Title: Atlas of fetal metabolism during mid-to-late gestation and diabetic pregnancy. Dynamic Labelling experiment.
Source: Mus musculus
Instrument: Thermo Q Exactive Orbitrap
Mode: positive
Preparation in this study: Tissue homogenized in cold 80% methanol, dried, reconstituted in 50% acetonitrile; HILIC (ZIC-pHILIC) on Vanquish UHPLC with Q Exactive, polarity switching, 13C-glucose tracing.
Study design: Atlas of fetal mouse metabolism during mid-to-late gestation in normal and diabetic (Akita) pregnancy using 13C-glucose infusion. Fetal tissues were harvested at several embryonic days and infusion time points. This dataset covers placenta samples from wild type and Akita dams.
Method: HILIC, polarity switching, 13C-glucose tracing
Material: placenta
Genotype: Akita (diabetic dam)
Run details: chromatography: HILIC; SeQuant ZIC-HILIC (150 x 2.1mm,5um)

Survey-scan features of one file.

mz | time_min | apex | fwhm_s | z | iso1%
322.830 | 5.06 | 2.8e4 | 16 | - | -
239.138 | 5.11 | 6.9e4 | 59 | - | -
186.112 | 5.11 | 6.8e4 | 13 | - | -
275.159 | 5.11 | 5.6e4 | 26 | - | -
338.340 | 5.11 | 3.2e4 | 59 | - | -
84.912 | 5.11 | 3.0e4 | 46 | - | -
186.123 | 5.11 | 1.5e4 | 53 | - | -
213.122 | 5.11 | 1.4e4 | 30 | - | -
146.980 | 5.11 | 1.4e4 | 30 | - | -
120.081 | 5.11 | 1.3e4 | 20 | - | -
228.006 | 5.11 | 1.1e4 | 27 | - | -
152.047 | 5.11 | 9.9e3 | 53 | - | -
256.262 | 5.11 | 9.6e3 | 50 | - | -
162.112 | 5.16 | 7.0e4 | 23 | - | -
204.086 | 5.16 | 6.1e4 | 26 | 1 | 7
186.075 | 5.16 | 3.7e4 | 23 | - | -
155.042 | 5.16 | 3.5e4 | 13 | - | -
144.982 | 5.16 | 3.4e4 | 27 | - | -
178.086 | 5.16 | 2.5e4 | 17 | - | -
294.180 | 5.16 | 2.3e4 | 13 | - | -
126.102 | 5.16 | 2.3e4 | 13 | - | -
243.108 | 5.16 | 2.0e4 | 20 | - | -
190.107 | 5.16 | 1.9e4 | 56 | - | -
123.055 | 5.16 | 1.7e4 | 53 | - | -
244.078 | 5.16 | 1.3e4 | 20 | - | -
142.086 | 5.16 | 1.3e4 | 50 | - | -
228.195 | 5.16 | 1.2e4 | 53 | - | -
170.083 | 5.16 | 1.1e4 | 10 | - | -
113.060 | 5.16 | 9.0e3 | 50 | - | -
236.072 | 5.16 | 8.6e3 | 23 | - | -
91.059 | 5.16 | 8.0e3 | 13 | - | -
110.096 | 5.16 | 7.3e3 | 47 | - | -
81.017 | 5.16 | 6.7e3 | 50 | - | -
111.044 | 5.16 | 6.6e3 | 33 | - | -
153.090 | 5.16 | 6.5e3 | 33 | - | -
139.111 | 5.16 | 6.1e3 | 33 | - | -
366.209 | 5.16 | 6.0e3 | 43 | - | -
230.113 | 5.16 | 5.6e3 | 27 | - | -
351.130 | 5.16 | 5.3e3 | 30 | - | -
127.086 | 5.16 | 5.0e3 | 30 | - | -
108.081 | 5.16 | 4.9e3 | 30 | - | -
224.127 | 5.16 | 4.9e3 | 20 | - | -
197.153 | 5.16 | 3.7e3 | 27 | - | -
260.052 | 5.22 | 4.8e4 | 23 | - | -
212.105 | 5.22 | 3.0e4 | 50 | - | -
109.076 | 5.22 | 3.0e4 | 20 | - | -
217.067 | 5.22 | 2.9e4 | 20 | - | -
212.103 | 5.22 | 2.3e4 | 50 | - | -
171.089 | 5.22 | 2.3e4 | 17 | - | -
171.016 | 5.22 | 1.8e4 | 17 | - | -
222.096 | 5.22 | 1.4e4 | 20 | - | -
98.097 | 5.22 | 1.3e4 | 53 | - | -
230.138 | 5.22 | 1.2e4 | 27 | - | -
183.043 | 5.22 | 1.2e4 | 20 | - | -
212.080 | 5.22 | 1.2e4 | 17 | - | -
112.107 | 5.22 | 1.2e4 | 17 | - | -
111.055 | 5.22 | 1.1e4 | 53 | - | -
194.102 | 5.22 | 9.8e3 | 17 | - | -
266.073 | 5.22 | 9.6e3 | 17 | - | -
192.101 | 5.22 | 8.9e3 | 20 | - | -
212.111 | 5.22 | 8.6e3 | 27 | - | -
151.096 | 5.22 | 8.4e3 | 50 | - | -
219.173 | 5.22 | 8.3e3 | 50 | - | -
277.198 | 5.22 | 8.3e3 | 50 | - | -
192.074 | 5.22 | 7.9e3 | 13 | - | -
137.096 | 5.22 | 6.7e3 | 33 | - | -
339.953 | 5.22 | 4.8e3 | 13 | - | -
112.125 | 5.22 | 4.8e3 | 30 | - | -
94.065 | 5.22 | 4.7e3 | 47 | - | -
175.089 | 5.22 | 4.7e3 | 30 | - | -
143.106 | 5.22 | 4.6e3 | 30 | - | -
140.107 | 5.22 | 4.5e3 | 30 | - | -
159.076 | 5.22 | 4.1e3 | 17 | - | -
283.174 | 5.22 | 3.9e3 | 24 | - | -
461.136 | 5.22 | 3.8e3 | 13 | - | -
233.041 | 5.28 | 6.7e4 | 17 | - | -
252.048 | 5.28 | 5.8e4 | 56 | - | -
244.092 | 5.28 | 3.5e4 | 23 | - | -
180.101 | 5.28 | 2.3e4 | 27 | - | -
213.094 | 5.28 | 2.2e4 | 50 | - | -
96.081 | 5.28 | 2.1e4 | 17 | - | -
125.071 | 5.28 | 1.6e4 | 30 | - | -
193.998 | 5.28 | 1.5e4 | 14 | - | -
160.966 | 5.28 | 1.4e4 | 50 | - | -
113.109 | 5.28 | 1.4e4 | 46 | - | -
99.055 | 5.28 | 1.3e4 | 53 | - | -
209.055 | 5.28 | 1.2e4 | 17 | - | -
126.022 | 5.28 | 1.2e4 | 24 | - | -
106.086 | 5.28 | 1.2e4 | 53 | - | -
178.023 | 5.28 | 1.1e4 | 14 | - | -
267.057 | 5.28 | 8.9e3 | 13 | - | -
233.990 | 5.28 | 8.4e3 | 13 | - | -
177.075 | 5.28 | 8.1e3 | 20 | - | -
228.122 | 5.28 | 7.7e3 | 24 | - | -
322.185 | 5.28 | 7.5e3 | 13 | - | -
154.086 | 5.28 | 7.4e3 | 33 | - | -
272.079 | 5.28 | 7.3e3 | 17 | - | -
80.050 | 5.28 | 7.2e3 | 47 | - | -
159.065 | 5.28 | 6.6e3 | 20 | - | -
245.160 | 5.28 | 6.5e3 | 17 | - | -
355.927 | 5.28 | 6.1e3 | 13 | - | -
218.094 | 5.28 | 5.7e3 | 14 | - | -
169.085 | 5.28 | 5.0e3 | 43 | - | -
111.092 | 5.28 | 4.4e3 | 27 | - | -
147.080 | 5.28 | 4.4e3 | 20 | - | -
87.056 | 5.28 | 4.1e3 | 24 | - | -
88.040 | 5.28 | 3.9e3 | 20 | - | -
176.091 | 5.28 | 3.7e3 | 17 | - | -
298.095 | 5.28 | 3.7e3 | 24 | - | -
204.133 | 5.33 | 3.0e4 | 24 | - | -
126.066 | 5.33 | 2.1e4 | 17 | - | -
243.980 | 5.33 | 2.0e4 | 30 | - | -
283.031 | 5.33 | 1.7e4 | 13 | - | -
122.096 | 5.33 | 1.7e4 | 53 | - | -
245.076 | 5.33 | 1.5e4 | 20 | - | -
135.101 | 5.33 | 1.3e4 | 53 | - | -
205.100 | 5.33 | 1.3e4 | 33 | - | -
154.097 | 5.33 | 1.2e4 | 20 | - | -
258.108 | 5.33 | 1.2e4 | 17 | - | -
198.922 | 5.33 | 1.1e4 | 27 | - | -
246.090 | 5.33 | 8.9e3 | 14 | - | -
139.122 | 5.33 | 7.7e3 | 43 | - | -
132.065 | 5.33 | 6.9e3 | 50 | - | -
280.159 | 5.33 | 6.3e3 | 13 | - | -
335.195 | 5.33 | 5.4e3 | 33 | - | -
220.132 | 5.33 | 5.3e3 | 27 | - | -
159.112 | 5.33 | 5.0e3 | 43 | - | -
125.082 | 5.33 | 4.9e3 | 24 | - | -
218.101 | 5.33 | 3.2e3 | 20 | - | -
162.899 | 5.39 | 5.9e4 | 37 | - | -
146.117 | 5.39 | 5.0e4 | 17 | - | -
298.812 | 5.39 | 2.2e4 | 30 | - | -
274.138 | 5.39 | 2.2e4 | 20 | - | -
216.867 | 5.39 | 2.1e4 | 30 | - | -
260.196 | 5.39 | 1.3e4 | 20 | - | -
114.066 | 5.39 | 1.0e4 | 53 | - | -
354.778 | 5.39 | 8.5e3 | 20 | - | -
144.138 | 5.39 | 7.1e3 | 27 | - | -
117.102 | 5.39 | 6.0e3 | 33 | - | -
174.038 | 5.39 | 5.1e3 | 13 | - | -
388.252 | 5.39 | 2.9e3 | 33 | - | -
78.956 | 5.44 | 4.7e4 | 46 | - | -
147.043 | 5.44 | 3.4e4 | 17 | - | -
112.116 | 5.44 | 2.5e4 | 47 | - | -
138.919 | 5.44 | 1.9e4 | 27 | - | -
199.169 | 5.44 | 1.1e4 | 50 | - | -
279.100 | 5.44 | 9.6e3 | 30 | - | -
232.841 | 5.44 | 7.3e3 | 24 | - | -
179.125 | 5.44 | 7.3e3 | 47 | - | -
186.221 | 5.44 | 7.1e3 | 50 | - | -
107.085 | 5.44 | 6.2e3 | 47 | - | -
140.877 | 5.44 | 4.4e3 | 27 | - | -
226.179 | 5.44 | 4.3e3 | 17 | - | -
155.070 | 5.44 | 4.1e3 | 33 | - | -
196.096 | 5.50 | 5.4e4 | 20 | 1 | 9
204.027 | 5.50 | 4.7e4 | 17 | - | -
84.081 | 5.50 | 4.6e4 | 20 | - | -
121.032 | 5.50 | 4.1e4 | 17 | - | -
198.123 | 5.50 | 3.4e4 | 20 | - | -
290.158 | 5.50 | 2.7e4 | 30 | - | -
273.047 | 5.50 | 2.2e4 | 20 | - | -
288.202 | 5.50 | 2.1e4 | 27 | - | -
200.121 | 5.50 | 1.3e4 | 20 | - | -
168.065 | 5.50 | 1.1e4 | 37 | - | -
154.133 | 5.50 | 9.9e3 | 17 | - | -
172.152 | 5.50 | 8.8e3 | 50 | - | -
244.111 | 5.50 | 8.6e3 | 20 | - | -
145.105 | 5.50 | 7.5e3 | 37 | - | -
134.117 | 5.50 | 7.4e3 | 13 | - | -
180.871 | 5.50 | 6.5e3 | 13 | - | -
122.081 | 5.50 | 4.6e3 | 30 | - | -
166.107 | 5.50 | 4.0e3 | 13 | - | -
257.992 | 5.56 | 6.7e4 | 13 | - | -
242.018 | 5.56 | 3.6e4 | 13 | - | -
278.064 | 5.56 | 3.6e4 | 17 | - | -
121.064 | 5.56 | 2.6e4 | 13 | - | -
209.068 | 5.56 | 2.4e4 | 53 | - | -
91.054 | 5.56 | 2.1e4 | 53 | - | -
198.088 | 5.56 | 1.9e4 | 33 | - | -
237.142 | 5.56 | 1.9e4 | 23 | - | -
162.076 | 5.56 | 1.7e4 | 53 | - | -
270.118 | 5.56 | 1.5e4 | 20 | - | -
137.059 | 5.56 | 1.2e4 | 13 | - | -
109.065 | 5.56 | 1.1e4 | 27 | - | -
226.044 | 5.56 | 9.0e3 | 13 | - | -
146.165 | 5.56 | 7.5e3 | 30 | - | -
150.112 | 5.56 | 4.2e3 | 24 | - | -
96.922 | 5.61 | 7.3e4 | 10 | - | -
240.108 | 5.61 | 7.2e4 | 20 | 1 | 11
116.065 | 5.61 | 6.5e4 | 20 | 1 | 13
170.117 | 5.61 | 1.2e4 | 50 | - | -
344.133 | 5.61 | 1.2e4 | 13 | - | -
155.081 | 5.61 | 8.2e3 | 23 | - | -
314.145 | 5.61 | 6.6e3 | 47 | - | -
102.128 | 5.61 | 5.8e3 | 47 | - | -
167.069 | 5.61 | 5.5e3 | 13 | - | -
262.068 | 5.67 | 5.0e4 | 26 | - | -
169.035 | 5.67 | 4.5e4 | 13 | - | -
161.091 | 5.67 | 2.6e4 | 13 | - | -
144.065 | 5.67 | 2.3e4 | 20 | - | -
